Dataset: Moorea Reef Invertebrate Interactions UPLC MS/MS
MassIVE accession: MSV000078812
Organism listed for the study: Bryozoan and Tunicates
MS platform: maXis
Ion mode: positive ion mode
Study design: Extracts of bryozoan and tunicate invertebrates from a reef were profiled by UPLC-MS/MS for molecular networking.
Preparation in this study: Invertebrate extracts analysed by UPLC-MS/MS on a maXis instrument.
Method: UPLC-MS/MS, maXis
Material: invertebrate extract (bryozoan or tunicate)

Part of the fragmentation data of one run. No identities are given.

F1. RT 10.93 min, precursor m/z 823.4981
158.965[33]
162.801[8]
165.126[11]
173.118[9]
184.078[15]
226.952[100]
227.953[15]
228.960[9]
284.915[7]
286.914[10]
390.307[8]
422.343[9]
430.914[9]
450.296[8]
465.309[8]
556.846[7]
567.461[10]
611.563[7]
620.544[12]
692.845[8]
702.601[8]
734.132[9]
755.731[8]
757.581[7]
760.540[7]
782.577[7]
789.587[7]
794.602[7]
819.577[7]
820.500[10]
820.584[7]
820.631[7]
821.383[11]
821.503[9]
821.664[9]
821.708[9]

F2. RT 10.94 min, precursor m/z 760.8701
158.964[41]
183.114[8]
184.074[9]
185.075[11]
226.954[21]
275.217[13]
290.215[9]
294.162[9]
307.303[11]
312.323[9]
331.169[11]
354.907[23]
358.206[9]
367.197[9]
383.068[11]
422.310[9]
424.237[8]
430.904[16]
493.314[9]
498.332[11]
498.894[10]
520.412[8]
559.439[9]
561.045[9]
619.517[10]
620.527[11]
621.534[19]
622.528[16]
628.884[8]
744.574[9]
757.596[16]
757.641[9]
758.205[8]
758.561[8]
758.623[8]
760.865[100]

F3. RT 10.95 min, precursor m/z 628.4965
152.973[12]
154.052[13]
170.088[10]
179.069[12]
183.065[13]
218.919[9]
275.059[12]
281.168[12]
284.268[10]
287.166[13]
301.110[12]
312.340[9]
335.384[10]
340.319[11]
340.345[9]
359.207[12]
377.301[13]
441.384[14]
449.211[9]
485.206[9]
487.407[10]
541.552[10]
546.865[11]
559.157[9]
560.505[100]
561.431[9]
561.503[46]
561.590[14]
562.509[17]
569.493[12]
577.573[13]
584.583[17]
625.493[14]
625.524[11]
625.627[12]
626.594[10]

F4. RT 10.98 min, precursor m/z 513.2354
128.950[38]
150.115[62]
158.971[49]
178.987[44]
183.065[54]
226.952[42]
226.982[61]
227.141[51]
244.928[38]
255.200[49]
256.258[49]
275.273[40]
276.935[67]
283.261[100]
296.034[48]
327.091[39]
329.238[42]
332.262[60]
355.653[34]
365.225[38]
420.836[48]
425.968[39]
438.180[46]
439.330[52]
444.280[36]
455.332[33]
479.265[39]
484.188[36]
488.242[54]
498.198[42]
508.564[34]
511.363[40]
511.414[34]
511.475[33]

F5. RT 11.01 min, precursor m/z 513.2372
138.063[100]
158.962[72]
159.963[82]
174.936[93]
179.101[62]
187.069[60]
200.031[77]
212.236[78]
219.850[72]
226.946[65]
235.087[77]
252.086[45]
256.255[72]
264.271[65]
274.273[73]
277.296[48]
307.145[57]
319.193[63]
343.154[50]
379.169[65]
390.299[50]
397.824[42]
400.316[37]
413.240[72]
418.778[55]
445.316[95]
450.468[53]
451.482[43]
454.131[63]
455.336[50]
484.194[48]
485.201[77]
488.211[42]
489.478[65]
498.207[52]
511.282[57]

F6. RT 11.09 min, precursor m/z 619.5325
109.098[25]
111.122[16]
123.037[15]
150.135[14]
151.148[14]
216.929[23]
257.930[16]
264.973[15]
278.188[13]
282.103[13]
284.288[15]
289.287[12]
298.919[17]
311.293[30]
312.325[62]
319.179[14]
329.228[13]
338.340[24]
338.385[13]
370.853[16]
465.231[15]
473.280[19]
478.312[15]
515.504[12]
521.301[14]
553.504[13]
557.516[14]
565.481[13]
565.519[22]
583.405[20]
593.620[13]
601.623[14]
616.131[13]
617.518[17]
617.602[14]
619.524[100]

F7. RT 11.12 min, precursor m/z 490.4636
158.968[22]
175.033[28]
193.077[16]
216.923[28]
217.054[28]
230.921[19]
240.926[15]
247.159[26]
298.922[20]
301.138[18]
309.366[16]
312.319[27]
319.797[17]
321.229[29]
322.903[28]
323.139[16]
325.054[24]
328.012[10]
339.685[12]
357.286[27]
361.271[13]
361.332[36]
378.236[18]
401.315[26]
418.301[20]
424.200[23]
427.500[22]
444.414[29]
450.320[28]
454.296[16]
456.257[31]
481.301[14]
487.401[18]
488.290[18]
488.501[22]
490.460[100]

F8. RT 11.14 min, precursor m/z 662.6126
123.041[13]
146.995[17]
216.920[14]
226.950[16]
226.976[18]
237.184[14]
256.956[15]
261.189[16]
264.928[14]
283.257[14]
295.159[14]
318.976[14]
356.350[33]
357.357[18]
381.248[16]
382.364[19]
393.342[14]
395.325[13]
420.879[15]
430.929[14]
457.324[15]
457.359[17]
476.122[13]
494.145[21]
501.418[14]
520.498[26]
523.472[13]
556.540[20]
563.535[14]
598.516[13]
624.815[15]
660.343[17]
660.458[13]
660.516[13]
660.560[15]
662.608[100]

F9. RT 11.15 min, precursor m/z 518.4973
121.101[52]
151.116[70]
158.972[64]
162.943[66]
181.953[48]
226.952[60]
246.228[64]
261.147[46]
262.254[100]
263.247[51]
270.974[46]
280.261[74]
280.835[55]
281.268[44]
286.133[42]
294.950[56]
305.252[66]
313.156[52]
335.315[56]
356.032[60]
374.351[50]
381.294[55]
387.240[49]
387.322[49]
429.386[48]
431.296[54]
457.397[51]
461.361[45]
500.484[72]
501.489[42]
515.339[49]
515.449[45]
516.277[56]
516.331[45]
516.417[48]
518.494[45]

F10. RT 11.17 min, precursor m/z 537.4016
61.031[28]
67.909[21]
127.031[20]
158.966[30]
191.101[31]
197.122[25]
198.987[24]
200.958[33]
249.174[30]
254.292[30]
255.257[22]
256.261[28]
266.286[22]
267.131[27]
281.135[27]
283.260[22]
284.287[50]
298.916[21]
300.907[21]
303.916[22]
307.198[18]
311.285[30]
331.220[19]
367.918[19]
422.172[19]
469.179[18]
474.406[33]
478.217[24]
485.373[27]
495.238[23]
497.272[28]
533.226[19]
535.295[18]
535.341[19]
535.521[21]
537.393[100]

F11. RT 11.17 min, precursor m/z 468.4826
151.146[33]
158.959[11]
172.109[16]
202.218[22]
212.239[100]
226.946[26]
230.249[96]
231.251[26]
237.104[23]
259.159[26]
268.302[11]
283.255[23]
311.298[26]

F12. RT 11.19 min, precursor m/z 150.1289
106.072[45]
107.068[31]
120.083[36]
121.075[33]
132.084[24]
133.077[28]
134.085[41]
134.108[28]
134.964[28]
135.105[100]
148.092[36]
